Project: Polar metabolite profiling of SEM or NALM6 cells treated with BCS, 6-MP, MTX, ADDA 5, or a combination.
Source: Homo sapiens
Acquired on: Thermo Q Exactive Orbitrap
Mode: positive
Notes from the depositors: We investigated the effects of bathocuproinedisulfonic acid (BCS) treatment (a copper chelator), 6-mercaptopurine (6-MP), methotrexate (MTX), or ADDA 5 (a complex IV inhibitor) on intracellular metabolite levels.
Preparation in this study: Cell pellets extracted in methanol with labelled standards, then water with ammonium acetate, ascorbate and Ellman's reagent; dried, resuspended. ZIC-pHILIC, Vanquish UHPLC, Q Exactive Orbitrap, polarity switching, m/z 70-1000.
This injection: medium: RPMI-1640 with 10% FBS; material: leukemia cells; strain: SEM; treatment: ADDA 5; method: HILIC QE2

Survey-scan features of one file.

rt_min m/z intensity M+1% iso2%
9.39 344.097 2.1e5 - -
9.39 70.029 2.0e5 - -
9.39 345.092 2.0e5 - -
9.39 435.019 1.9e5 - -
9.39 417.113 1.8e5 - -
9.39 404.129 1.6e5 - -
9.39 407.129 1.5e5 - -
9.42 197.056 1.3e6 - -
9.42 351.043 7.9e5 - -
9.42 157.061 6.5e5 - -
9.42 204.044 5.9e5 - -
9.42 209.055 5.3e5 - -
9.42 264.084 5.0e5 - -
9.42 429.059 4.7e5 - -
9.42 133.056 4.2e5 - -
9.42 113.023 4.1e5 - -
9.42 234.060 3.4e5 - -
9.42 133.057 3.1e5 - -
9.42 177.066 3.0e5 - -
9.42 262.103 2.8e5 - -
9.42 393.113 2.5e5 - -
9.42 165.066 2.4e5 - -
9.42 434.092 2.1e5 - -
9.42 362.107 2.0e5 - -
9.42 243.061 1.6e5 - -
9.42 258.054 1.3e5 - -
9.44 360.060 1.6e6 - -
9.44 199.021 1.3e6 - -
9.44 291.082 1.2e6 - -
9.44 232.042 1.2e6 - -
9.44 88.039 1.1e6 - -
9.44 188.055 1.0e6 - -
9.44 155.045 6.4e5 - -
9.44 90.055 5.5e5 - -
9.44 265.102 5.0e5 - -
9.44 324.092 5.0e5 - -
9.44 447.104 4.7e5 - -
9.44 177.087 4.3e5 - -
9.44 218.066 4.0e5 - -
9.44 320.060 3.9e5 - -
9.44 320.108 3.7e5 - -
9.44 133.066 3.7e5 - -
9.44 308.097 3.6e5 - -
9.44 272.087 3.3e5 - -
9.44 312.092 3.3e5 - -
9.44 399.012 3.1e5 - -
9.44 385.069 3.0e5 - -
9.44 344.058 2.9e5 - -
9.44 376.086 2.4e5 - -
9.44 315.081 2.3e5 - -
9.44 474.083 2.3e5 - -
9.44 346.112 2.1e5 - -
9.44 262.092 2.1e5 - -
9.44 354.102 1.9e5 - -
9.44 349.087 1.9e5 - -
9.44 208.081 1.9e5 - -
9.44 452.102 1.9e5 - -
9.44 331.076 1.8e5 - -
9.44 197.045 1.8e5 - -
9.44 338.071 1.7e5 - -
9.44 178.123 1.7e5 - -
9.44 451.119 1.6e5 - -
9.44 460.119 1.5e5 - -
9.44 308.076 1.4e5 - -
9.44 135.055 1.4e5 - -
9.44 100.039 1.4e5 - -
9.47 239.066 1.5e6 - -
9.47 303.082 1.3e6 15 -
9.47 537.041 1.1e6 25 -
9.47 339.103 1.1e6 - -
9.47 190.071 1.0e6 - -
9.47 393.102 9.5e5 - -
9.47 304.065 9.4e5 - -
9.47 264.071 8.1e5 - -
9.47 364.123 7.0e5 - -
9.47 433.108 6.6e5 - -
9.47 361.085 6.4e5 - -
9.47 249.071 6.3e5 - -
9.47 296.097 6.3e5 - -
9.47 340.087 6.2e5 - -
9.47 364.097 6.2e5 - -
9.47 206.066 5.1e5 - -
9.47 134.045 5.0e5 - -
9.47 345.042 4.9e5 - -
9.47 318.081 4.8e5 - -
9.47 295.113 4.7e5 - -
9.47 87.044 4.6e5 - -
9.47 415.081 4.5e5 - -
9.47 213.048 4.3e5 - -
9.47 323.108 3.8e5 - -
9.47 352.087 3.8e5 - -
9.47 214.032 3.8e5 - -
9.47 230.027 3.7e5 - -
9.47 195.076 3.7e5 - -
9.47 127.039 3.5e5 - -
9.47 281.061 3.5e5 - -
9.47 246.060 3.4e5 - -
9.47 154.050 3.3e5 - -
9.47 176.055 3.3e5 - -
9.47 433.093 3.2e5 - -
9.47 273.071 3.0e5 - -
9.47 342.102 2.8e5 - -
9.47 350.119 2.7e5 - -
9.47 170.045 2.6e5 - -
9.47 229.081 2.6e5 - -
9.47 384.089 2.4e5 - -
9.47 140.034 2.4e5 - -
9.47 171.029 2.4e5 - -
9.47 317.047 2.4e5 - -
9.47 187.024 2.3e5 - -
9.47 252.071 2.2e5 - -
9.47 305.049 2.2e5 - -
9.47 138.055 2.2e5 - -
9.47 350.107 2.1e5 - -
9.47 323.060 2.1e5 - -
9.47 365.118 2.0e5 - -
9.47 267.118 2.0e5 - -
9.47 155.034 1.9e5 - -
9.47 124.063 1.9e5 - -
9.47 114.055 1.9e5 - -
9.47 348.091 1.8e5 - -
9.47 363.102 1.8e5 - -
9.47 100.076 1.8e5 - -
9.47 391.047 1.8e5 - -
9.47 204.086 1.8e5 - -
9.47 346.087 1.8e5 - -
9.47 359.107 1.8e5 - -
9.47 272.076 1.6e5 - -
9.47 186.039 1.6e5 - -
9.47 143.045 1.4e5 - -
9.47 367.097 1.3e5 - -
9.49 391.097 1.4e6 13 -
9.49 290.098 1.2e6 - -
9.49 172.060 1.1e6 - -
9.49 316.064 1.0e6 - -
9.49 221.077 8.1e5 - -
9.49 301.052 7.3e5 - -
9.49 178.071 7.0e5 - -
9.49 214.071 6.0e5 - -
9.49 160.060 4.6e5 - -
9.49 86.060 4.6e5 - -
9.49 222.097 3.5e5 - -
9.49 363.052 3.1e5 - -
9.49 248.124 2.9e5 - -
9.49 203.114 2.8e5 - -
9.49 164.055 2.8e5 - -
9.49 101.060 2.6e5 - -
9.49 301.066 2.3e5 - -
9.49 246.108 2.1e5 - -
9.49 431.093 1.9e5 - -
9.49 331.113 1.8e5 - -
9.49 271.092 1.8e5 - -
9.49 424.108 1.7e5 - -
9.49 298.053 1.7e5 - -
9.49 343.075 1.7e5 - -
9.51 508.110 6.8e5 - -
9.51 232.092 4.8e5 - -
9.51 202.071 3.3e5 - -
9.51 285.070 3.3e5 - -
9.51 423.124 2.2e5 - -
9.51 361.123 1.7e5 - -
9.51 120.044 1.3e5 - -
9.54 369.053 3.2e5 - -
9.54 346.062 2.5e5 - -
9.54 239.139 2.1e5 - -
9.54 375.091 1.9e5 - -
9.56 252.107 1.7e6 10 -
9.56 338.119 8.4e5 - -
9.56 302.098 8.2e5 - -
9.56 355.067 7.9e5 - -
9.56 509.161 2.7e5 - -
9.56 148.048 2.5e5 - -
9.56 88.021 1.8e5 - -
9.56 180.113 1.6e5 - -
9.59 85.048 1.2e6 - -
9.59 131.034 1.1e6 - -
9.59 241.081 3.7e5 - -
9.59 107.065 3.2e5 - -
9.59 80.049 1.8e5 - -
9.59 89.060 1.5e5 - -
9.61 96.044 9.0e5 - -
9.61 198.051 6.6e5 - -
9.61 317.082 3.9e5 - -
9.61 538.134 2.9e5 - -
9.61 168.065 1.7e5 - -
9.64 136.064 1.4e6 - -
9.64 149.058 1.3e6 - -
9.64 111.092 8.2e5 - -
9.64 130.045 8.2e5 - -
9.64 76.039 7.3e5 - -
9.64 85.028 7.0e5 - -
9.64 86.096 6.4e5 - -
9.64 187.126 3.7e5 - -
9.64 126.055 3.0e5 - -
9.64 89.055 2.9e5 - -
9.66 184.061 1.4e6 - -
9.66 184.058 1.0e6 - -
9.66 222.029 3.9e5 - -
9.66 148.050 3.6e5 - -
9.66 604.060 3.0e5 - -
9.66 115.123 2.5e5 - -
9.66 170.096 2.2e5 - -
9.66 163.132 2.2e5 - -
9.66 132.056 2.0e5 - -
9.66 279.090 1.9e5 - -
9.69 216.063 9.2e5 - -
9.69 110.057 6.3e5 - -
9.69 181.090 3.7e5 - -
9.69 123.100 2.6e5 - -
9.69 515.135 2.3e5 - -
9.69 115.039 2.2e5 - -
9.69 141.138 2.1e5 - -
9.69 547.152 2.0e5 - -
9.69 147.091 1.9e5 - -
9.69 150.026 1.8e5 - -
9.69 370.145 1.5e5 - -
9.71 98.984 1.5e6 - -
9.71 71.073 5.4e5 - -
9.71 80.973 4.3e5 - -
9.71 516.152 3.4e5 - -
9.71 195.123 2.0e5 - -
9.73 86.096 1.1e6 - -
9.73 389.120 9.5e5 - -
9.73 237.108 4.8e5 - -
9.73 166.062 4.8e5 - -
9.73 263.054 3.7e5 - -
9.73 116.107 1.9e5 - -
9.76 184.009 8.2e5 - -
9.76 427.105 5.5e5 - -
9.76 368.081 4.1e5 - -
9.76 264.047 3.5e5 - -
9.76 174.128 3.2e5 - -
9.76 550.205 3.2e5 - -
9.76 145.050 1.4e5 - -
9.78 166.026 4.7e5 - -
9.78 298.096 3.3e5 - -
9.78 279.158 2.8e5 - -
9.78 242.126 2.3e5 - -
9.78 71.072 1.4e5 - -
9.78 338.071 1.3e5 - -
9.81 220.081 1.6e6 - -
9.81 184.055 5.9e5 - -
9.81 136.061 5.4e5 - -
9.81 395.160 2.6e5 - -
9.81 871.197 1.6e5 - -
9.81 390.063 1.5e5 - -
9.81 388.086 1.4e5 - -
9.81 76.458 1.4e5 - -
9.83 710.116 7.8e5 - -
9.83 116.034 4.7e5 - -
9.83 184.093 4.2e5 - -
9.83 92.046 2.8e5 - -
9.83 184.110 2.6e5 - -
9.83 285.094 1.9e5 - -
9.83 140.126 1.4e5 - -
9.83 401.070 1.4e5 - -
9.86 88.039 9.5e5 - -
9.86 691.136 7.9e5 16 -
9.86 184.006 7.3e5 - -
9.86 176.055 2.9e5 - -
9.86 184.026 2.1e5 - -
9.86 267.060 1.3e5 - -
9.88 139.055 1.0e6 - -
9.88 310.112 5.6e5 - -
9.88 197.092 4.9e5 - -
9.88 74.024 3.1e5 - -
9.88 182.165 2.3e5 - -
9.88 76.458 2.2e5 - -
9.88 157.061 2.0e5 - -
9.88 439.119 1.4e5 - -
9.91 185.071 1.3e6 - -
9.91 114.091 1.1e6 12 -
9.91 437.092 5.5e5 - -
9.91 376.026 4.2e5 - -
9.91 311.050 3.8e5 - -
9.91 272.999 3.1e5 - -
9.91 336.140 3.0e5 - -
9.91 428.093 2.3e5 - -
9.91 177.033 2.1e5 - -
9.91 270.102 1.5e5 - -
9.91 188.103 1.5e5 - -
9.93 306.074 1.4e6 - -
9.93 454.118 4.0e5 - -
9.93 184.137 3.2e5 - -
9.93 430.036 2.6e5 - -
9.93 530.054 2.5e5 - -
9.93 584.145 2.5e5 - -
9.93 560.077 2.1e5 - -
9.93 184.106 1.6e5 - -
9.93 191.164 1.4e5 - -
9.93 788.611 1.4e5 - -
9.95 527.051 1.7e6 25 10
9.95 184.089 5.1e5 - -
9.95 315.079 5.1e5 - -
9.95 140.011 4.2e5 - -
9.95 981.140 4.1e5 48 24
9.95 227.066 2.3e5 - -
9.95 153.066 2.1e5 - -
9.95 340.988 2.0e5 - -
9.95 72.081 1.9e5 - -
9.95 382.145 1.7e5 - -
9.95 430.091 1.7e5 - -
9.95 309.079 1.5e5 - -
9.95 271.103 1.4e5 - -
9.98 413.064 4.6e5 - -
9.98 279.082 4.6e5 - -
9.98 398.082 3.7e5 - -
9.98 263.076 2.0e5 - -
9.98 243.061 1.9e5 - -
9.98 150.128 1.9e5 - -
9.98 355.011 1.7e5 - -
9.98 377.082 1.7e5 - -
9.98 953.153 1.6e5 - -
9.98 194.118 1.4e5 - -
10.00 98.984 1.7e6 - -
10.00 114.091 1.2e6 - -
10.00 448.047 7.5e5 23 -
10.00 166.063 5.8e5 - -
10.00 280.102 3.6e5 - -
10.00 431.075 2.8e5 - -
10.00 198.076 2.7e5 - -
10.00 295.102 2.2e5 - -
10.00 328.123 1.8e5 - -
10.00 433.091 1.4e5 - -
10.03 261.071 1.2e6 - -
10.03 216.086 7.7e5 - -
10.03 602.156 5.3e5 - -
10.03 180.066 5.3e5 - -
10.03 277.055 2.7e5 - -
10.03 649.093 2.6e5 - -
10.03 234.097 2.5e5 - -
10.03 143.034 2.1e5 - -
10.03 90.091 1.4e5 - -
10.05 214.071 8.2e5 - -
10.05 292.113 6.6e5 - -
10.05 397.069 5.3e5 - -
10.05 489.114 5.0e5 - -
10.05 499.062 4.5e5 35 -
10.05 215.102 3.5e5 - -
10.05 72.044 3.1e5 - -
10.05 195.003 2.9e5 - -
10.05 379.059 1.9e5 - -
10.05 441.059 1.7e5 - -
10.05 199.144 1.4e5 - -
10.05 200.184 1.3e5 - -
10.05 256.105 1.3e5 - -
10.08 162.055 2.7e5 - -
10.08 188.055 1.9e5 - -
10.08 215.016 1.4e5 - -
10.10 205.082 9.5e5 - -
10.10 321.053 3.9e5 - -
10.10 277.150 3.3e5 - -
10.10 491.032 1.5e5 - -
10.10 361.123 1.3e5 - -
10.10 338.341 1.3e5 - -
10.12 245.113 1.0e6 - -
10.12 158.154 5.1e5 - -
10.12 273.119 2.9e5 - -
10.12 256.093 2.6e5 - -
10.12 132.121 2.3e5 - -
10.12 175.071 1.9e5 - -
10.12 450.004 1.7e5 - -
10.12 232.093 1.5e5 - -
10.12 161.096 1.4e5 - -
10.12 380.167 1.3e5 - -
10.15 302.086 9.0e5 14 -
10.15 190.071 2.3e5 - -
10.17 166.062 1.7e6 - -
10.17 259.092 4.5e5 - -
10.17 166.082 4.4e5 - -
10.17 450.018 3.3e5 - -
10.17 166.092 2.4e5 - -
10.17 393.102 1.7e5 - -
10.17 965.097 1.7e5 - -
10.17 178.123 1.5e5 - -
10.17 149.067 1.4e5 - -
10.17 190.049 1.3e5 - -
10.20 166.080 6.9e5 - -
10.20 773.150 6.5e5 29 -
10.20 295.113 3.9e5 - -
10.20 391.134 2.9e5 - -
10.20 341.097 2.8e5 - -
10.20 119.090 2.2e5 - -
10.20 788.613 1.6e5 - -
10.20 97.028 1.3e5 - -
10.22 72.044 6.2e5 - -
10.22 305.097 5.5e5 - -
10.22 192.087 4.1e5 - -
10.22 299.087 2.1e5 - -
10.22 642.032 2.1e5 - -
10.22 86.060 1.9e5 - -
10.22 176.103 1.9e5 - -
10.22 611.100 1.8e5 - -
10.22 447.070 1.7e5 - -
10.22 140.126 1.6e5 - -
10.25 167.068 1.1e6 - -
10.25 405.008 4.7e5 - -
10.25 74.023 3.8e5 - -
10.25 238.092 2.7e5 - -
10.25 172.060 2.4e5 - -
